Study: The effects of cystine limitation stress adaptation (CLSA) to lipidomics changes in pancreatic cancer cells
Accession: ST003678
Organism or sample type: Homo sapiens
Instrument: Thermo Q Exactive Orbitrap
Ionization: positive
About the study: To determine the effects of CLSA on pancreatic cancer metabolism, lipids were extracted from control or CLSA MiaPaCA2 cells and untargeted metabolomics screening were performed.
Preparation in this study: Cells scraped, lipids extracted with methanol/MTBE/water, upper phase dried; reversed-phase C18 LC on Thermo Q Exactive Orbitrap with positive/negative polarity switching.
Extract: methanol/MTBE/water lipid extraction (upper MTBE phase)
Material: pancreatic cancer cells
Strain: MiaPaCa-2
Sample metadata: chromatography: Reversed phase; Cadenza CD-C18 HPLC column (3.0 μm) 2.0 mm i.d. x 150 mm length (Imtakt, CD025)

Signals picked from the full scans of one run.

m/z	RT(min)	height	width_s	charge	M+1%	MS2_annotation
759.637	22.24	2.7e7	14	1	43	SM 38:1;O2, C43H87N2O6P [M+H]+
734.606	22.24	2.5e7	15	1	43	PC O-33:0, C41H84NO7P [M+H]+
824.653	22.24	1.9e7	14	1	55	PC O-40:4, C48H90NO7P [M+H]+
785.653	22.24	1.7e7	14	1	47	SM 40:2;O2, C45H89N2O6P [M+H]+
746.570	22.28	3.4e8	14	1	46
828.648	22.38	1.6e7	12	1	53	C47H91NO8P+
782.605	22.38	1.5e7	15	1	52
756.590	22.38	1.4e7	12	1	50
776.616	22.38	1.0e7	12	1	44
720.554	22.43	1.5e7	12	1	45	C39H79NO8P+
780.590	22.43	1.4e7	12	1	48	C45H83NO7P+
850.668	22.43	6.1e6	16	1	60
638.572	22.49	5.5e7	17	1	44
586.541	22.49	1.4e7	13	1	43	C35H72NO5+
802.632	22.49	1.3e7	29	-	-	PC 37:1, C45H88NO8P [M+H]+
722.666	22.49	1.3e7	17	1	55
662.572	22.49	1.2e7	13	1	49	C41H76NO5+
725.397	22.54	5.4e7	13	1	36
809.491	22.54	1.0e7	13	1	45
612.556	22.65	2.0e8	13	1	41	DG 34:1, C37H70O5 [M+NH4]+
696.650	22.65	5.5e7	17	1	47
654.604	22.65	2.2e7	13	1	46
668.619	22.65	1.6e7	17	1	43
772.621	22.65	1.6e7	20	1	52	PC O-36:2, C44H86NO7P [M+H]+
682.635	22.65	1.6e7	13	1	41
1207.080	22.65	7.3e6	13	1	76	C74H144NO10+
803.636	22.65	6.5e6	29	1	31
617.512	22.65	6.0e6	17	1	37	C37H70NaO5+
799.669	22.71	5.1e7	13	1	46	SM 41:2;O2, C46H91N2O6P [M+H]+
782.606	22.71	4.8e7	13	1	53
824.653	22.76	1.3e7	17	1	47
850.669	22.76	7.5e6	17	1	58	PC O-42:5, C50H92NO7P [M+H]+
586.541	22.82	1.2e8	13	1	39	DG 32:0, C35H68O5 [M+NH4]+
670.635	22.82	4.9e7	13	1	43
628.588	22.82	1.8e7	13	1	38	C38H78NO5+
642.603	22.82	1.3e7	13	1	48	C39H80NO5+
656.619	22.82	1.2e7	13	1	43	C40H82NO5+
313.273	22.82	7.0e6	23	1	20
786.601	22.82	6.7e6	17	1	40	C44H85NO8P+
746.605	22.87	8.0e6	17	1	47
144.175	22.87	6.9e6	23	-	-
774.637	22.93	8.4e7	23	1	52	PC O-36:1, C44H88NO7P [M+H]+
800.651	22.98	9.3e6	20	1	59	PC O-38:2, C46H90NO7P [M+H]+
748.622	23.09	1.5e8	17	1	45
730.575	23.09	1.3e7	20	1	48	C41H81NO7P+
144.175	23.15	7.7e6	43	-	-	C9H22N+
842.664	23.20	1.8e7	20	1	53	C48H92NO8P [M+H]+
906.260	23.20	1.1e7	13	-	-
907.260	23.20	1.1e7	10	1	84
1134.788	23.20	1.1e7	13	1	61
1151.815	23.20	7.6e6	17	1	64
646.614	23.26	1.2e7	20	1	52	C42H79NO3 [M+H]+
732.590	23.32	2.9e7	20	1	47
816.648	23.43	2.0e7	26	1	52	PC 38:1, C46H90NO8P [M+H]+
648.593	23.43	1.7e7	13	1	47
732.686	23.43	7.5e6	10	1	49
972.735	23.48	5.1e7	16	1	63	C54H101NO13 [M+H]+
813.684	23.58	5.2e8	13	1	53	SM 42:2;O2, C47H93N2O6P [M+H]+
706.575	23.61	8.1e6	13	1	41	C39H81NO7P+
835.666	23.61	7.7e6	16	1	53	C47H93N2NaO6P+
800.617	23.64	1.3e7	13	1	57	C45H87NO8P+
790.632	23.80	8.9e6	19	1	46	PC 36:0, C44H88NO8P [M+H]+
810.682	23.86	8.0e7	13	1	54	HexCer 42:2;O2, C48H91NO8 [M+H]+
946.719	23.86	1.3e7	13	1	65	C52H99NO13 [M+H]+
911.802	23.86	6.5e6	13	1	55	C54H103NO8 [M+NH4]+
774.601	23.97	8.5e6	17	1	53	C43H85NO8P+
787.669	24.02	7.9e7	13	1	50
634.614	24.08	6.6e6	13	1	46	Cer 41:2;O2, C41H79NO3 [M+H]+
598.577	24.13	2.3e7	16	1	39
682.671	24.13	1.5e7	13	1	50	C43H88NO4+
694.719	24.13	1.2e7	13	1	46
593.598	24.13	9.1e6	13	1	42
144.175	24.13	8.6e6	49	-	-	C9H22N+
878.700	24.13	6.5e6	16	1	54
640.624	24.13	6.1e6	13	1	45
753.428	24.29	3.7e7	13	1	42
784.666	24.29	1.7e7	13	1	49	HexCer 40:1;O2, C46H89NO8 [M+H]+
837.522	24.29	1.5e7	13	1	42
815.700	24.29	8.4e6	13	1	52	SM 42:1;O2, C47H95N2O6P [M+H]+
614.572	24.35	5.5e7	16	1	41	C37H76NO5+
698.666	24.35	1.7e7	16	1	56
980.278	24.35	7.4e6	13	1	95
656.619	24.35	6.3e6	16	1	50	C40H82NO5+
670.635	24.35	6.2e6	13	1	40
579.533	24.35	6.0e6	16	1	45
572.562	24.40	3.3e7	13	1	41
656.655	24.40	2.2e7	13	1	47
555.535	24.40	1.7e7	13	1	40	C35H71O4+
614.609	24.40	8.0e6	13	1	44
628.624	24.40	6.7e6	13	1	50
642.640	24.40	6.6e6	13	1	35
640.588	24.46	2.6e7	20	1	40	C39H78NO5+
827.700	24.46	1.5e7	13	-	-
724.682	24.46	1.2e7	16	1	52
852.684	24.46	7.1e6	16	1	50	PC O-42:4, C50H94NO7P [M+H]+
614.572	24.67	3.8e7	12	1	40	DG 34:0, C37H72O5 [M+NH4]+
698.666	24.67	2.1e7	12	1	46
802.668	24.67	1.0e7	25	1	57
684.650	24.67	6.2e6	12	1	46
656.620	24.67	6.2e6	12	1	47	C40H82NO5+
801.685	24.88	2.5e7	12	1	51
870.695	24.88	1.5e7	18	1	59	C50H96NO8P [M+H]+
776.653	24.88	1.3e7	12	1	51
648.629	24.92	1.1e8	13	1	48	Cer 42:2;O2, C42H81NO3 [M+H]+
749.750	24.92	3.2e7	13	1	55
707.704	24.92	1.1e7	13	1	52
735.734	24.92	9.6e6	13	1	61
721.718	24.92	8.2e6	13	1	64
630.617	24.92	6.6e6	13	1	47	Cer 42:2;O2, C42H81NO3 [M+H-H2O]+
844.679	24.97	9.7e6	19	1	55	C48H94NO8P [M+H]+
798.682	25.09	8.2e6	12	1	55	HexCer 41:1;O2, C47H91NO8 [M+H]+
1000.766	25.09	6.5e6	12	1	63	C56H105NO13 [M+H]+
1136.804	25.20	8.7e6	13	1	69
1153.830	25.20	6.9e6	13	1	62
841.716	25.26	2.6e7	12	1	56	SM 44:2;O2, C49H97N2O6P [M+H]+
828.648	25.26	1.8e7	12	1	56
144.175	25.26	8.8e6	50	-	-	C9H22N+
622.613	25.31	3.3e7	12	1	44	Cer 40:1;O2, C40H79NO3 [M+H]+
648.629	25.31	1.3e7	16	1	49	C42H81NO3 [M+H]+
723.734	25.31	1.2e7	12	1	51
144.175	25.41	8.4e6	19	-	-	C9H22N+
824.697	25.41	6.6e6	12	1	48
908.791	25.41	6.1e6	16	1	53
974.751	25.47	6.0e7	13	1	57	C54H103NO13 [M+H]+
838.714	25.47	9.0e6	13	1	58	HexCer 44:2;O2, C50H95NO8 [M+H]+
802.632	25.52	1.3e7	15	1	50	C45H89NO8P+
815.700	25.61	2.7e8	11	1	52
836.691	25.66	1.7e7	11	1	69
662.645	25.66	7.5e6	9	1	47	Cer 43:2;O2, C43H83NO3 [M+H]+
812.698	25.76	1.0e8	15	1	54	HexCer 42:1;O2, C48H93NO8 [M+H]+
781.460	25.81	3.7e7	12	1	38
865.553	25.81	1.7e7	12	1	50
823.507	25.81	7.2e6	12	-	-
642.603	25.91	2.0e8	12	1	44	DG 36:0, C39H76O5 [M+NH4]+
726.697	25.91	6.1e7	12	1	49
684.651	25.91	2.2e7	12	1	51
607.564	25.91	2.0e7	12	1	44
383.331	25.91	1.9e7	15	1	30
698.666	25.91	1.9e7	12	1	50
712.682	25.91	1.7e7	12	1	43
830.699	25.91	1.2e7	22	1	60	PC O-40:1, C48H96NO7P [M+H]+
600.593	25.96	1.5e7	12	-	-	C37H78NO4+
636.629	25.96	1.5e7	12	1	51	Cer 41:1;O2, C41H81NO3 [M+H]+
684.686	25.96	8.5e6	12	-	-
583.566	25.96	6.4e6	12	-	-	C37H75O4+
898.726	26.13	1.8e7	13	1	57	C52H100NO8P [M+H]+
804.684	26.18	1.1e7	13	1	50	PC O-38:0, C46H94NO7P [M+H]+
829.716	26.18	9.7e6	13	-	-
172.206	26.18	6.9e6	245	-	-	C11H26N+
186.222	26.23	5.2e7	342	-	-
676.660	26.23	2.2e7	12	1	53	Cer 44:2;O2, C44H85NO3 [M+H]+
872.710	26.23	1.9e7	18	1	53	C50H98NO8P [M+H]+
777.781	26.23	9.8e6	12	1	60
158.190	26.23	6.3e6	301	-	-	C10H24N+
144.175	26.34	9.1e6	82	-	-	C9H22N+
856.679	26.37	1.3e7	14	1	67	C49H95NO8P+
962.838	26.37	1.1e7	11	1	70
878.744	26.37	9.3e6	11	1	63
187.225	26.37	7.0e6	334	-	-
650.645	26.47	1.8e8	10	1	47
751.765	26.47	3.5e7	12	1	47
936.822	26.47	2.8e7	10	1	53
852.728	26.47	2.5e7	10	1	61
709.719	26.47	1.1e7	12	1	57
632.633	26.47	1.1e7	10	1	32	Cer 42:1;O2, C42H83NO3 [M+H-H2O]+
922.806	26.47	1.0e7	12	1	59
737.749	26.47	1.0e7	12	1	48
894.775	26.47	9.7e6	12	1	69
908.790	26.47	8.8e6	12	1	60
723.734	26.47	8.2e6	12	1	61
830.663	26.54	4.2e7	10	1	52	C47H93NO8P+
910.805	26.54	1.6e7	10	1	60
826.713	26.54	1.4e7	10	1	56
866.781	26.54	7.2e6	10	1	61
896.789	26.54	6.6e6	12	1	58
868.758	26.54	6.4e6	10	1	63
843.731	26.63	1.1e7	12	1	57	SM 44:1;O2, C49H99N2O6P [M+H]+
924.858	26.63	5.9e6	16	1	69
840.729	26.69	9.7e6	10	-	-	HexCer 44:1;O2, C50H97NO8 [M+H]+
722.666	26.69	6.4e6	13	1	42	C45H88NO5+
809.491	26.80	2.1e7	10	-	-
893.585	26.80	1.3e7	10	-	-
664.660	26.89	8.8e6	9	1	45
670.634	26.89	7.2e6	11	1	45
383.331	26.94	6.0e6	14	1	33
900.742	27.07	1.0e7	13	1	58	C52H102NO8P [M+H]+
868.739	27.07	1.0e7	19	1	69
842.723	27.07	6.4e6	14	1	70	C53H96NO6+
880.718	27.12	9.7e7	11	1	66
964.811	27.12	3.3e7	11	1	70
922.765	27.12	1.2e7	11	-	-
874.726	27.16	8.0e6	11	1	70	PC 42:0, C50H100NO8P [M+H]+
880.758	27.16	6.4e6	13	1	54
876.801	27.21	2.1e7	16	1	62
970.785	27.21	1.2e7	11	1	79
678.676	27.21	9.3e6	8	-	-	Cer 44:1;O2, C44H87NO3 [M+H]+
862.785	27.21	8.4e6	16	1	65
834.755	27.21	7.7e6	14	1	46
858.695	27.21	7.3e6	11	-	-	C49H97NO8P+
792.707	27.25	3.6e7	14	1	55
818.723	27.25	2.4e7	16	1	61
902.817	27.25	1.4e7	16	1	69	C57H108NO6+
850.785	27.25	1.2e7	14	1	53
944.771	27.25	6.1e6	11	1	75
836.769	27.25	6.0e6	13	-	-
766.692	27.30	1.8e7	10	1	57	C47H92NO6+
920.770	27.34	2.5e7	16	1	76
1004.864	27.34	1.2e7	18	1	65
928.833	27.34	9.3e6	49	-	-
894.755	27.38	3.7e7	10	1	65
844.739	27.38	1.9e7	24	1	59
978.848	27.38	1.4e7	13	1	59
682.671	27.38	6.4e6	10	-	-
946.786	27.43	1.6e7	15	1	75
868.739	27.43	1.3e7	8	1	66
972.801	27.43	9.6e6	19	1	62	C63H106NO6+
158.190	27.47	6.0e6	21	-	-	C10H24N+
806.724	27.52	1.2e7	12	1	55	TG 47:2, C50H92O6 [M+NH4]+
832.739	27.52	9.9e6	15	1	58
858.755	27.52	7.3e6	15	1	62	C54H100NO6+
922.786	27.56	4.0e7	13	1	67
980.864	27.56	2.8e7	11	1	76
1006.879	27.56	1.6e7	11	1	71
966.848	27.56	1.4e7	11	1	63
780.708	27.56	8.3e6	9	1	55	C48H94NO6+
992.863	27.56	8.2e6	11	1	64
1032.895	27.56	7.7e6	11	1	62
896.770	27.58	7.5e7	13	1	64
954.848	27.58	2.1e7	13	1	65
938.818	27.58	1.2e7	11	1	76
940.831	27.58	1.0e7	13	1	52
952.833	27.58	9.4e6	16	1	65
964.833	27.58	7.3e6	21	1	58
870.755	27.63	5.0e7	10	1	62
912.801	27.63	8.7e6	10	1	74
926.818	27.63	7.3e6	10	1	60
930.848	27.66	4.6e7	19	1	63
888.801	27.66	2.0e7	21	1	57
929.836	27.69	6.1e6	49	-	-
820.739	27.71	1.7e8	10	1	59	TG 48:2, C51H94O6 [M+NH4]+
872.770	27.71	8.4e7	17	1	63
904.833	27.71	5.0e7	10	1	65
862.785	27.71	2.3e7	15	1	59
890.816	27.71	2.2e7	14	1	66
846.755	27.74	1.4e8	17	1	58	TG 50:3, C53H96O6 [M+NH4]+
794.723	27.76	1.1e8	7	1	49
878.817	27.76	3.4e7	9	1	67
836.767	27.76	1.9e7	16	1	49
864.800	27.76	1.6e7	10	1	61
850.787	27.76	1.2e7	9	1	54
974.817	27.76	8.4e6	10	1	61
948.802	27.80	3.1e7	9	1	68
910.786	27.80	7.5e6	12	1	63	C58H104NO6+
922.786	27.83	8.0e7	9	1	68
768.708	27.83	3.5e7	9	1	52
956.864	27.83	2.4e7	19	1	68
1006.880	27.83	1.6e7	12	1	74
852.801	27.83	1.5e7	9	1	56
838.784	27.83	9.4e6	10	1	33
810.755	27.83	7.0e6	6	1	71
884.770	27.83	6.5e6	10	1	60
688.603	27.86	3.8e7	8	1	54	CE 20:5, C47H74O2 [M+NH4]+
914.817	27.86	1.3e7	21	-	-
942.848	27.86	1.2e7	31	1	81
992.864	27.86	8.0e6	13	1	76
860.770	27.91	4.4e7	13	1	56	TG 51:3, C54H98O6 [M+NH4]+
896.770	27.91	4.3e7	8	1	63
980.864	27.91	1.4e7	10	1	75
834.755	27.94	7.1e7	9	1	57	TG 49:2, C52H96O6 [M+NH4]+
950.817	27.94	4.1e7	10	1	74
886.786	27.94	2.5e7	13	1	64
1034.911	27.94	9.8e6	10	1	60
924.801	27.97	1.5e8	8	1	67
808.739	27.97	4.3e7	8	1	55
1008.895	27.97	3.6e7	11	1	70	C65H118NO6+
966.848	27.97	1.5e7	13	1	63
994.879	27.97	1.4e7	11	1	71
968.862	27.97	1.1e7	19	1	63
893.836	27.97	9.5e6	8	-	-
912.801	27.97	7.6e6	14	-	-
976.832	27.97	6.2e6	17	1	78	C63H110NO6+
898.786	28.01	1.0e8	17	1	66
982.879	28.01	2.6e7	17	1	54
940.832	28.01	1.2e7	17	1	66
714.618	28.04	9.6e7	8	1	57	CE 22:6, C49H76O2 [M+NH4]+
958.879	28.04	5.9e7	14	1	63
944.863	28.04	3.0e7	20	1	60
916.833	28.04	2.8e7	14	1	67
970.879	28.04	9.5e6	33	1	82
369.351	28.04	8.8e6	10	1	29
782.724	28.04	6.4e6	6	-	-
874.786	28.08	2.8e8	14	1	63
900.801	28.08	1.5e8	10	1	66
984.894	28.08	1.6e7	16	1	91
913.804	28.08	6.0e6	14	-	-
848.770	28.11	5.2e8	9	1	60	TG 50:2, C53H98O6 [M+NH4]+
932.864	28.11	7.2e7	9	1	67
890.816	28.11	3.6e7	15	1	70
822.755	28.16	3.6e8	8	1	62	TG 48:1, C51H96O6 [M+NH4]+
906.848	28.16	6.2e7	9	1	61
892.831	28.16	3.0e7	11	1	54
865.803	28.16	1.7e7	11	-	-
796.739	28.24	1.2e8	8	1	54	TG 46:0, C49H94O6 [M+NH4]+
716.634	28.24	8.6e7	8	1	54	CE 22:5, C49H78O2 [M+NH4]+
880.832	28.24	3.1e7	8	1	56
952.832	28.24	2.5e7	15	1	67	C61H110NO6+
866.814	28.24	1.6e7	10	1	52	C54H108NO6+
839.788	28.24	8.7e6	9	-	-
852.802	28.24	7.8e6	9	-	-	C53H106NO6+
950.817	28.24	5.9e6	7	-	-
926.817	28.26	9.4e7	11	1	68
888.802	28.26	6.5e7	11	1	61	TG 53:3, C56H102O6 [M+NH4]+
690.619	28.26	5.3e7	9	1	54
914.817	28.26	1.8e7	11	1	63
369.351	28.26	1.5e7	9	-	-
1010.911	28.26	1.3e7	11	1	59
978.847	28.26	6.6e6	12	1	60
968.864	28.26	5.9e6	9	1	82
862.786	28.30	1.7e8	9	1	62
836.770	28.34	1.3e8	10	1	55
908.807	28.34	9.0e6	9	1	81
902.817	28.38	4.2e8	10	1	62
986.911	28.38	6.3e7	10	1	64
928.832	28.38	4.0e7	11	1	65	TG 56:4, C59H106O6 [M+NH4]+
944.865	28.38	3.4e7	10	1	60
972.895	28.38	3.2e7	12	1	67
810.755	28.38	1.5e7	12	1	51
882.792	28.38	7.1e6	10	1	53
876.802	28.46	7.2e8	8	1	62
960.895	28.46	1.1e8	10	1	66
946.879	28.46	5.5e7	16	1	65
918.849	28.46	4.2e7	10	1	65
910.823	28.46	9.3e6	9	1	72
666.619	28.49	1.0e7	9	1	56	CE 18:2, C45H76O2 [M+NH4]+
850.786	28.51	7.2e8	9	1	61
934.880	28.51	9.8e7	9	1	71
920.863	28.51	5.8e7	9	1	64
884.807	28.54	1.5e7	9	1	72
692.634	28.54	1.5e7	7	1	63	CE 20:3, C47H78O2 [M+NH4]+
916.833	28.57	3.2e7	10	1	67
954.848	28.57	1.4e7	12	1	88
824.770	28.61	3.1e8	7	1	56
890.817	28.61	1.1e8	9	1	62
908.864	28.61	5.8e7	9	1	65
718.650	28.61	4.6e7	7	1	50	CE 22:4, C49H80O2 [M+NH4]+
866.814	28.61	3.1e7	11	1	65
894.847	28.61	3.1e7	9	1	59
880.833	28.61	1.9e7	9	1	69
744.666	28.63	2.6e7	7	1	56	CE 24:5, C51H82O2 [M+NH4]+
860.807	28.63	1.8e7	12	1	59
864.802	28.68	1.3e8	10	1	59
930.848	28.68	1.1e8	11	1	65
834.791	28.68	3.5e7	10	1	57	C53H100O5 [M+NH4]+
808.776	28.68	2.8e7	10	1	59	C51H98O5 [M+NH4]+
1014.942	28.68	2.3e7	11	1	82
1000.927	28.68	1.2e7	11	1	69
892.870	28.68	1.1e7	9	-	-
972.894	28.68	1.1e7	11	1	72
918.885	28.68	9.2e6	14	1	78
770.681	28.68	7.3e6	7	-	-
956.863	28.73	1.8e7	11	1	64
912.838	28.73	1.6e7	11	1	73
938.853	28.73	7.3e6	11	1	55	C61H112NO5+
904.833	28.77	4.3e8	10	1	62	TG 54:2, C57H106O6 [M+NH4]+
988.927	28.77	8.4e7	10	1	70
974.911	28.77	4.4e7	16	1	61
946.880	28.77	4.2e7	10	1	69
838.786	28.77	2.6e7	14	1	50	TG 49:0, C52H100O6 [M+NH4]+
886.822	28.77	1.5e7	13	1	52
945.863	28.77	7.8e6	14	-	-
982.877	28.77	7.3e6	12	1	88
878.817	28.84	4.7e8	9	1	62
962.911	28.84	7.5e7	12	1	70
948.894	28.84	4.2e7	18	1	65	C60H118NO6+
920.864	28.84	4.0e7	9	1	62
944.864	28.84	7.9e6	11	-	-	C60H114NO6+
822.791	28.84	6.3e6	9	-	-
1319.235	28.88	1.3e8	8	1	98
668.634	28.88	7.8e7	8	1	45	CE 18:1, C45H78O2 [M+NH4]+
752.728	28.88	1.7e7	8	1	52
694.650	28.88	1.6e7	11	1	51	CE 20:2, C47H80O2 [M+NH4]+
1345.250	28.88	1.3e7	7	1	112
738.712	28.88	8.5e6	11	1	57
710.682	28.88	6.3e6	9	-	-
852.801	28.92	1.9e8	9	1	58
862.822	28.92	5.3e7	11	1	58	C55H104O5 [M+NH4]+
936.895	28.92	4.0e7	11	1	60
918.848	28.92	2.4e7	11	1	80	C58H112NO6+
720.665	28.92	8.9e6	9	1	59
946.916	28.92	8.7e6	16	1	70
888.838	28.92	7.7e6	18	1	72
369.352	28.95	1.2e8	11	1	30	C27H45+
1293.219	28.95	4.6e7	7	1	104
746.681	28.95	3.3e7	9	1	64
836.807	28.99	1.8e8	9	1	60
920.900	28.99	4.4e7	9	1	58
892.833	28.99	3.4e7	12	1	70
906.885	28.99	2.1e7	9	1	64
878.853	28.99	1.4e7	9	1	75
892.871	28.99	1.1e7	9	1	49
